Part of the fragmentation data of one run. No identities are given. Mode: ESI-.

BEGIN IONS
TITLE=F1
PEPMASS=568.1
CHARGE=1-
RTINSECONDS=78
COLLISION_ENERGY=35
347.8 100
206.9 25
520.9 16
304.2 14
498.4 12
522.7 9
508.9 8
432.7 8
500.9 7
521.8 6
324.8 6
510.7 5
500.0 5
END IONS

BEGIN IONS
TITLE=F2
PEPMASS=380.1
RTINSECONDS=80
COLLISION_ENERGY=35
302.0 100
265.1 40
303.0 17
310.6 5
322.8 5
242.7 4
END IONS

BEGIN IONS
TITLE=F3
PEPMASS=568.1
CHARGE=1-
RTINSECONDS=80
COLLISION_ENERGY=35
347.8 100
207.0 24
522.5 20
500.7 17
304.0 13
510.7 11
498.7 10
499.7 8
521.5 8
508.8 7
520.4 7
523.8 5
349.1 5
432.7 4
END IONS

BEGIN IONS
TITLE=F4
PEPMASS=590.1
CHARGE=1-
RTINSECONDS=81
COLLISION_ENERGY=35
304.1 100
522.7 97
448.9 97
207.0 65
531.9 51
542.8 23
462.8 18
544.5 17
543.8 17
533.0 17
521.8 17
452.7 15
572.5 11
545.7 11
449.8 10
498.7 10
520.7 10
519.7 9
END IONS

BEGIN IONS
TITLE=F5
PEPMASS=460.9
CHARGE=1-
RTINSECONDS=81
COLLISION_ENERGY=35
402.8 100
392.9 16
413.8 13
403.9 10
218.8 9
304.0 7
160.9 5
414.9 4
END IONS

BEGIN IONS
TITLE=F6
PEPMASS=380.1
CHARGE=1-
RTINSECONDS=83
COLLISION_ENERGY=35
302.0 100
264.9 42
303.0 18
320.8 6
310.9 6
266.0 5
242.9 5
334.8 4
END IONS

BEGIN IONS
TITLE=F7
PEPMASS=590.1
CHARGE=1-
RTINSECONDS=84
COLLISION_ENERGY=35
448.8 100
522.8 96
207.0 73
304.1 66
532.0 52
520.6 48
544.8 34
543.9 33
542.9 33
521.9 29
452.5 19
462.8 15
533.1 14
208.0 14
497.8 11
449.8 10
545.8 10
464.6 10
END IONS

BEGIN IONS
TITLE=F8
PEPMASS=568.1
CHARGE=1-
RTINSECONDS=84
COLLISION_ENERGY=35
347.9 100
304.0 25
510.8 21
207.0 17
521.7 12
500.7 12
520.7 11
508.9 10
324.9 9
498.9 8
499.7 6
527.3 6
550.7 6
522.7 6
432.9 5
322.8 5
548.7 5
END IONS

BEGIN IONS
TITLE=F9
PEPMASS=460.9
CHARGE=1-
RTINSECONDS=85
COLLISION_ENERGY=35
402.8 100
403.9 18
413.8 14
392.8 11
218.9 9
415.9 5
393.8 5
304.0 5
160.9 4
END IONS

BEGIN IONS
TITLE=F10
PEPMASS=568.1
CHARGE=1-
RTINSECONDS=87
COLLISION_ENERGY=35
347.8 100
304.0 22
432.6 15
207.0 15
520.7 13
521.9 12
500.8 11
498.8 11
510.8 10
508.8 8
522.7 7
348.8 5
415.1 5
550.9 4
END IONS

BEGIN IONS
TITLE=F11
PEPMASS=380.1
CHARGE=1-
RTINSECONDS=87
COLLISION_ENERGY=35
302.0 100
265.0 38
303.1 19
310.7 6
END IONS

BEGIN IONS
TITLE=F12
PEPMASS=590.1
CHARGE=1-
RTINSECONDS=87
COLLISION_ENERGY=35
522.7 100
304.1 62
448.8 40
207.0 40
532.0 36
521.6 24
543.7 22
520.8 20
533.0 17
463.0 15
544.7 14
520.2 13
542.5 13
541.8 12
452.6 12
449.9 9
305.1 6
347.9 6
END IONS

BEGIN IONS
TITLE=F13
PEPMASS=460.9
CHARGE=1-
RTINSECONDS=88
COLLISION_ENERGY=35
402.8 100
393.0 20
403.9 14
413.9 10
219.0 8
207.0 8
415.8 7
304.0 6
161.0 6
END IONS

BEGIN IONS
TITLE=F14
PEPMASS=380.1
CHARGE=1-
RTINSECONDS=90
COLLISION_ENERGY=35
302.0 100
265.1 40
303.1 17
334.6 6
320.8 5
242.8 5
322.9 5
310.9 5
336.9 5
346.1 5
266.1 4
END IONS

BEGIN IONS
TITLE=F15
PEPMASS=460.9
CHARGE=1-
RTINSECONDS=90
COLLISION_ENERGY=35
402.8 100
404.0 24
393.0 19
218.8 19
413.7 14
304.0 8
207.0 7
415.9 6
END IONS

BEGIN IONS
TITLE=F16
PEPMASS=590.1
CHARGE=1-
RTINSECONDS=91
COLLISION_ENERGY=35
304.1 100
522.8 99
448.9 88
531.9 54
207.0 53
521.9 28
543.7 28
520.6 20
544.8 19
533.0 17
541.9 16
496.8 15
542.8 15
208.0 13
449.9 11
462.8 10
348.9 9
452.7 9
END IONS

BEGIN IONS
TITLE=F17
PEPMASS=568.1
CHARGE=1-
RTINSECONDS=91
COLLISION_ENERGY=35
347.9 100
207.0 22
510.9 18
304.1 18
521.8 12
498.6 11
324.8 9
432.7 8
520.7 7
322.8 7
500.7 7
508.7 6
348.9 5
522.8 5
499.8 5
END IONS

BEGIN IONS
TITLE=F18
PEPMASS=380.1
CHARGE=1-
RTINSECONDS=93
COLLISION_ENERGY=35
302.0 100
265.0 44
303.0 21
322.8 6
242.8 6
266.1 6
310.7 4
334.9 4
END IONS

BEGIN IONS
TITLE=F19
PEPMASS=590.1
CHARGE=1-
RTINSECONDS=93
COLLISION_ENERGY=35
522.9 100
304.1 100
448.8 97
207.0 97
532.0 77
522.2 55
542.8 44
449.6 31
543.8 23
544.7 22
462.9 21
305.1 20
531.2 19
545.9 19
464.9 18
532.9 16
520.8 15
499.8 13
END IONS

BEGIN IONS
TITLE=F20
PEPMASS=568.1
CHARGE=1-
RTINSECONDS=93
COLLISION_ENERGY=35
347.9 100
207.1 24
304.1 22
500.8 21
521.7 12
520.8 11
348.9 10
432.8 8
510.7 8
498.6 8
549.7 8
499.6 7
430.7 7
523.9 6
549.0 5
325.8 5
509.7 5
522.5 4
END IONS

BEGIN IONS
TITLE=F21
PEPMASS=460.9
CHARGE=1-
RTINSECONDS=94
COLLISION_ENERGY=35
402.8 100
403.9 16
413.9 14
392.9 11
207.0 10
218.8 9
415.8 8
304.1 7
415.1 6
393.9 5
160.9 4
END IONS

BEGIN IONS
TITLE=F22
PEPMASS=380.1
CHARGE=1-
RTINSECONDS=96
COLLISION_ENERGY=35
302.1 100
265.0 42
303.0 21
322.9 7
266.1 6
310.7 6
242.8 6
321.0 5
345.9 4
END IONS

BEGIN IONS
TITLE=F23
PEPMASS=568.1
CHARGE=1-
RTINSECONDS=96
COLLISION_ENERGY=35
347.8 100
521.6 27
207.0 20
500.8 16
520.6 13
304.1 13
511.0 11
498.6 11
522.8 11
509.8 9
499.9 9
432.0 7
484.0 7
508.8 6
432.8 6
550.5 6
322.9 6
326.7 5
END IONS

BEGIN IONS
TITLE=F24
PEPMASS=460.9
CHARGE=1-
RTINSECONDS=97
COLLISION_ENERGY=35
402.8 100
403.8 14
413.9 11
304.1 8
393.0 7
218.9 6
415.8 6
392.4 6
207.0 5
161.1 5
END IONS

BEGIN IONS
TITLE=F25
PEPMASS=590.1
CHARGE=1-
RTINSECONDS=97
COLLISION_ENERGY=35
522.8 100
448.8 81
207.1 67
304.2 66
531.8 53
521.8 29
543.8 27
542.8 27
449.9 26
545.9 21
532.9 17
520.0 16
278.7 14
462.8 13
544.7 13
520.8 11
541.9 11
208.1 10
END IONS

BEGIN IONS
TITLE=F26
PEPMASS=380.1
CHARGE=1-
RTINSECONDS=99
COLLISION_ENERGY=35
302.0 100
265.0 34
303.2 16
346.0 5
266.1 5
320.8 5
END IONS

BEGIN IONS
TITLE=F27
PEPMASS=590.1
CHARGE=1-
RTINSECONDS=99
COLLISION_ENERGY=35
522.8 100
531.9 72
304.1 66
449.0 48
207.1 40
543.7 25
542.5 20
520.5 20
305.0 16
533.0 16
544.6 16
452.8 15
462.8 12
521.3 11
464.9 10
449.8 10
464.2 10
531.3 9
END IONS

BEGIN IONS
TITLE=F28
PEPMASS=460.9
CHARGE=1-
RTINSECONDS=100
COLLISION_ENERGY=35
402.8 100
403.9 13
392.8 10
218.9 10
413.7 9
414.9 7
304.1 6
415.8 5
END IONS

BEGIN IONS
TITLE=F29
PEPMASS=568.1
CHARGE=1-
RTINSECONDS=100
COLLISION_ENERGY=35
347.9 100
207.0 22
498.7 15
304.2 15
500.7 15
520.5 10
509.0 8
510.9 7
499.7 7
521.5 6
432.6 6
348.9 6
324.9 6
522.1 5
549.8 5
END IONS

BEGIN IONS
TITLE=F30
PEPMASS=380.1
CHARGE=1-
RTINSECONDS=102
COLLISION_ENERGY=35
302.1 100
265.0 33
303.2 17
323.0 7
242.9 6
310.7 5
336.9 4
306.1 4
END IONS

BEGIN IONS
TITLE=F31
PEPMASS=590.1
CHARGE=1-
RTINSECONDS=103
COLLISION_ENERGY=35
522.8 100
448.8 67
206.9 65
304.2 49
531.9 45
543.9 30
532.8 27
521.9 23
542.6 22
305.2 12
544.8 12
497.9 10
449.9 10
519.7 10
546.6 9
496.8 9
545.7 9
462.7 7
END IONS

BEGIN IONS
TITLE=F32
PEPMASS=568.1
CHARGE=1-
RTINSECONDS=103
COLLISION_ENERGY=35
347.9 100
304.1 23
207.0 20
508.7 13
432.7 13
521.9 12
499.7 12
498.6 12
500.5 10
520.8 9
549.1 8
219.0 8
348.9 7
430.7 4
END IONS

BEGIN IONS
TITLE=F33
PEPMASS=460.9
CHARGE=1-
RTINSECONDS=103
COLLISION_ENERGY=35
402.8 100
415.9 15
393.0 13
218.9 10
403.9 10
413.9 9
392.3 7
206.9 6
414.9 5
304.1 5
END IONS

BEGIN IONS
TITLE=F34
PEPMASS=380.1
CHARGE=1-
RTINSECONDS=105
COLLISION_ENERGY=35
302.0 100
265.0 42
303.1 22
266.1 7
320.9 7
310.8 5
242.8 5
346.1 5
END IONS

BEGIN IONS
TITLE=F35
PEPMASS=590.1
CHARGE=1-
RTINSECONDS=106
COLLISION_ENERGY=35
522.7 100
531.9 72
207.0 67
448.9 50
304.2 47
532.9 24
542.8 19
543.8 17
462.9 14
544.6 13
519.9 13
305.1 11
449.9 11
520.7 10
571.8 8
208.2 7
496.8 7
531.3 6
END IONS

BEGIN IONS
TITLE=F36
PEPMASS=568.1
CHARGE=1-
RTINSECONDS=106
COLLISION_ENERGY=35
347.9 100
207.1 29
304.2 23
520.5 17
521.7 13
500.7 13
508.8 12
499.6 11
498.7 8
510.9 8
218.7 6
348.9 5
432.2 5
549.7 4
522.7 4
524.8 4
END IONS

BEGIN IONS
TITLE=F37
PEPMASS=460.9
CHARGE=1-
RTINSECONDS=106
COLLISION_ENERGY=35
402.9 100
413.7 13
403.9 12
392.9 10
415.9 7
207.1 6
218.8 6
414.8 6
304.1 5
END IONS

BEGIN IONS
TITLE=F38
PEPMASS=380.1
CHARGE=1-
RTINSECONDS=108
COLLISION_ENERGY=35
302.1 100
265.1 43
303.2 17
242.7 7
323.0 5
266.1 5
END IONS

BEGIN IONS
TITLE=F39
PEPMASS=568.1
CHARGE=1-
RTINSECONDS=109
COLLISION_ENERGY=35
347.8 100
207.1 27
500.8 23
498.8 14
511.0 13
304.2 12
509.8 10
499.7 9
521.7 8
520.7 7
348.9 6
322.8 6
433.0 6
508.7 5
432.2 5
365.0 5
325.0 4
END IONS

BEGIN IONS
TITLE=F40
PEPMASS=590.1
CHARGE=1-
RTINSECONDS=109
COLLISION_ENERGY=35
522.8 100
448.9 77
304.0 67
532.0 51
207.1 45
521.8 29
520.7 22
543.8 21
543.0 19
450.0 16
462.9 15
496.7 15
544.8 14
546.0 14
454.7 11
541.9 11
370.1 8
305.0 7
END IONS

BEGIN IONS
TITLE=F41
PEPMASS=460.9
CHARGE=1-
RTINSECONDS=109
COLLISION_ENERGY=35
402.8 100
392.9 14
403.9 14
413.9 14
415.7 10
218.9 8
304.1 7
414.8 7
160.9 6
END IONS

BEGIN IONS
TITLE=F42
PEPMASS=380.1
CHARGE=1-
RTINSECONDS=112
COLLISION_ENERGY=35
302.1 100
265.1 36
303.2 18
242.9 8
323.0 7
320.7 6
266.0 5
311.0 4
336.9 4
END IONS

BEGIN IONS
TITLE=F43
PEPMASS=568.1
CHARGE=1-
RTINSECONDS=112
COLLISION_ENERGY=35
347.8 100
500.8 17
207.0 14
521.8 13
304.1 12
499.7 11
510.8 11
509.0 11
520.4 9
522.6 7
432.6 7
498.3 6
548.9 4
218.9 4
508.1 4
END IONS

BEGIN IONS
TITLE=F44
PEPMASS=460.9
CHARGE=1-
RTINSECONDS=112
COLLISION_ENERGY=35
402.8 100
392.8 18
404.0 13
413.8 13
416.0 11
414.9 9
304.1 8
218.9 7
161.0 6
207.0 5
END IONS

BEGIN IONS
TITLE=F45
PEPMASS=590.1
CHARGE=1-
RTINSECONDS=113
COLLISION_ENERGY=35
531.8 100
304.1 95
522.9 90
448.9 87
207.0 77
522.3 60
543.5 42
542.7 40
450.0 25
521.0 24
532.9 20
544.7 16
541.6 16
520.1 14
452.7 14
462.9 13
572.1 13
367.5 12
END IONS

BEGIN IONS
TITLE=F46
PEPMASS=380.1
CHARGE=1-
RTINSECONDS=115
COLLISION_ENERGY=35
302.1 100
265.0 34
303.2 18
310.8 6
346.0 6
320.9 5
END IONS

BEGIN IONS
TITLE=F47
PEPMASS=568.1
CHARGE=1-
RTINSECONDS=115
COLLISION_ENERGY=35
347.9 100
207.0 29
304.1 19
508.8 15
500.8 12
498.5 10
499.7 9
521.9 9
520.9 9
510.9 8
548.8 5
432.8 4
324.9 4
END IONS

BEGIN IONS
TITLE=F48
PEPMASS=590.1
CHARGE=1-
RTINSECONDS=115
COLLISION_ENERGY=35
522.9 100
304.0 97
448.9 80
207.1 69
531.8 50
543.7 29
521.9 25
520.7 19
544.7 19
450.0 16
305.0 16
542.8 15
452.9 14
533.0 12
462.9 10
541.8 10
562.2 8
500.4 8
END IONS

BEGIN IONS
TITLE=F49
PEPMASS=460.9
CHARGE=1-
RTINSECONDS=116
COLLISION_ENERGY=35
402.8 100
413.8 15
403.8 15
392.9 13
218.8 9
415.8 8
392.1 6
160.9 5
304.1 5
393.9 5
END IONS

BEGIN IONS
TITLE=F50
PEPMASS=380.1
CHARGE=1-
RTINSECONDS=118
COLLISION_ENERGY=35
302.1 100
265.1 42
303.2 16
266.0 6
322.9 5
END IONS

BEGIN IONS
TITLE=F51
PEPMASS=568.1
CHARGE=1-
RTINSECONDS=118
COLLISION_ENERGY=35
347.8 100
304.1 25
206.9 22
521.8 15
500.7 14
520.7 12
498.6 10
510.9 9
348.9 7
499.8 6
508.7 6
322.8 6
218.9 5
509.6 5
430.8 5
501.4 5
432.8 4
523.3 4
END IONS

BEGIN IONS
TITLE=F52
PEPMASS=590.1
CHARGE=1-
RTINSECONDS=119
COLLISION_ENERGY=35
523.0 100
304.0 85
448.9 76
531.9 57
207.1 44
520.8 32
543.7 29
542.8 25
533.0 25
522.3 19
450.0 17
463.0 10
452.8 8
544.5 8
454.6 8
542.1 6
207.9 6
349.0 5
END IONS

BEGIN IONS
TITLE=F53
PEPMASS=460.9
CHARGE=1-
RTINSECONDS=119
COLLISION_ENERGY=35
402.8 100
392.9 17
403.9 13
413.9 10
218.9 9
304.0 6
415.0 6
415.9 5
207.1 5
391.7 5
161.0 4
END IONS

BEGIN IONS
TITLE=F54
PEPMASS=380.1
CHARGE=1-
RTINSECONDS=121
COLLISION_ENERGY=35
302.0 100
265.0 39
303.1 22
323.0 6
242.9 6
266.1 5
310.8 5
321.0 4
END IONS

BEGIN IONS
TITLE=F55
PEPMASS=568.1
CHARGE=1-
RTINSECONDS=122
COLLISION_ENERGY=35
347.9 100
304.0 21
207.0 15
498.8 14
500.8 13
499.8 12
432.6 11
522.7 11
521.7 9
520.8 7
509.9 6
520.1 5
349.1 5
508.6 5
416.6 4
524.6 4
END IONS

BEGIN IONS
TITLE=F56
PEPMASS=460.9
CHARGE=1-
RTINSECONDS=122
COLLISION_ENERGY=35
402.8 100
392.8 16
403.9 15
218.9 12
413.8 8
415.9 7
207.0 6
161.0 6
304.1 5
414.8 5
END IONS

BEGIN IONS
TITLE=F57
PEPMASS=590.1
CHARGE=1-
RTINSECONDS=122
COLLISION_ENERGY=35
522.8 100
448.9 62
531.9 57
304.1 56
207.0 42
542.8 30
522.0 29
520.8 19
462.8 16
450.0 14
543.5 11
453.0 9
305.2 9
498.6 9
207.9 8
544.1 8
544.9 7
348.5 6
END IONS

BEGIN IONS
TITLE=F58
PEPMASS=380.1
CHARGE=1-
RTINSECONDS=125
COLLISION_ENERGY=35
302.0 100
265.0 38
303.1 20
310.9 6
242.8 6
266.1 5
322.8 5
320.9 5
346.0 4
END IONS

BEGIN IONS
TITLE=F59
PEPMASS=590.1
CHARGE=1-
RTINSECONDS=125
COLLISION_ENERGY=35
522.9 100
448.8 65
304.1 59
531.9 49
207.1 44
543.8 26
520.6 25
522.1 24
543.1 22
542.2 15
571.9 14
532.9 13
449.7 9
545.0 9
464.8 9
499.7 9
496.9 7
390.8 7
END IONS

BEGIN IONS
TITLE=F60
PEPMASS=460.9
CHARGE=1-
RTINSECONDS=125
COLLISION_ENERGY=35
402.8 100
403.9 17
393.0 13
218.9 11
413.8 9
207.0 6
304.2 5
415.9 5
END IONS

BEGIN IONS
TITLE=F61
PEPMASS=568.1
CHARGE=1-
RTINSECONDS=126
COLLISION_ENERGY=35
347.9 100
206.9 21
500.6 20
498.8 16
304.1 16
521.7 15
520.7 12
522.8 10
508.9 7
349.0 7
432.7 6
510.8 5
323.0 5
218.9 4
325.0 4
END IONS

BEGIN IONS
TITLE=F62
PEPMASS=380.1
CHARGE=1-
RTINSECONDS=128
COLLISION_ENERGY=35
302.1 100
265.0 42
303.1 21
242.8 7
266.1 6
320.9 6
310.7 4
END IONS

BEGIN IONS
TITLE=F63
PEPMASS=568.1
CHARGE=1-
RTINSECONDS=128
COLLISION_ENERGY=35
347.9 100
500.6 28
207.0 18
304.2 16
498.9 10
521.8 10
522.6 9
508.8 8
520.7 5
393.0 5
348.9 5
432.6 4
END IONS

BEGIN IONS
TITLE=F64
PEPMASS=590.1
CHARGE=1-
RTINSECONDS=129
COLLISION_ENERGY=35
522.7 100
304.1 58
448.9 57
531.9 56
207.0 27
520.9 26
532.9 14
449.9 13
542.8 13
543.8 13
544.7 12
452.7 11
541.8 10
571.9 10
462.8 10
305.2 9
496.7 7
519.8 7
END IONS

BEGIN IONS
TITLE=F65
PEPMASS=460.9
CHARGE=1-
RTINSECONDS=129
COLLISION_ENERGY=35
402.7 100
403.8 18
218.8 11
392.9 10
413.8 9
415.9 9
304.1 8
207.1 7
414.9 5
393.9 4
160.9 4
END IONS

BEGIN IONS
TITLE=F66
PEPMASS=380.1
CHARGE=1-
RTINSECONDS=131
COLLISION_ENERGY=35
302.1 100
265.1 33
303.2 18
266.1 6
310.7 5
346.1 4
END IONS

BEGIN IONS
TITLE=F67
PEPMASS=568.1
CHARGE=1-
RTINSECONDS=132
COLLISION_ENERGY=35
347.9 100
207.1 23
498.7 19
500.5 18
304.3 18
522.8 11
521.8 10
520.8 10
324.9 7
322.9 7
508.8 7
348.7 4
354.8 4
END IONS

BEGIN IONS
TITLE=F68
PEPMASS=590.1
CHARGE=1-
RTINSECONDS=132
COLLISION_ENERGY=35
522.7 100
304.0 65
448.9 65
531.9 64
207.1 60
543.9 19
305.1 16
462.7 16
532.7 15
520.8 15
521.7 13
348.0 11
452.8 11
542.7 11
449.9 11
547.2 10
519.9 10
496.9 9
END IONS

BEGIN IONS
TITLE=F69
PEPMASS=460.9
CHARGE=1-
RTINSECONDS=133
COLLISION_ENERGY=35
402.9 100
403.9 14
413.9 14
392.8 12
219.0 9
415.9 8
304.1 6
207.1 5
160.9 5
END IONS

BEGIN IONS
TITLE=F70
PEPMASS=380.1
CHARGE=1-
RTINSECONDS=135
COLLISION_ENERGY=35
302.0 100
265.0 38
303.1 18
266.2 8
321.0 6
310.7 5
323.0 5
242.8 4
END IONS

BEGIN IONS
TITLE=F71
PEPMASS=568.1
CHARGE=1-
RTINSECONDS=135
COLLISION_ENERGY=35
347.9 100
304.1 23
206.9 17
500.7 17
510.9 14
521.9 12
499.8 11
508.9 9
520.9 8
484.5 6
325.0 6
218.9 6
432.8 5
509.9 4
519.9 4
549.8 4
522.8 4
END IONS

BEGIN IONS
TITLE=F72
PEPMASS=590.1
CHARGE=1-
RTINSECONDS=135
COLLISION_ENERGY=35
522.9 100
448.9 66
304.0 45
207.0 43
532.0 41
520.7 26
544.8 15
545.8 13
496.9 13
543.6 12
533.1 11
542.7 11
546.8 9
449.9 8
571.7 6
452.7 6
572.8 6
521.8 5
END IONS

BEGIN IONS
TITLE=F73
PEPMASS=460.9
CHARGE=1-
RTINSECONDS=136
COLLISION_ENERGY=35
402.8 100
403.9 16
392.9 14
218.9 12
304.0 8
413.9 8
415.9 7
393.8 6
160.9 4
END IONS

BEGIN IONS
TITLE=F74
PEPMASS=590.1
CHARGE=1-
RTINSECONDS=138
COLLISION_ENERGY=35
531.9 100
522.7 100
304.1 99
448.9 92
207.0 79
543.7 60
450.0 42
542.3 30
532.9 24
520.4 23
452.8 20
521.9 19
544.7 18
570.8 17
454.6 14
305.1 10
208.0 9
462.9 9
END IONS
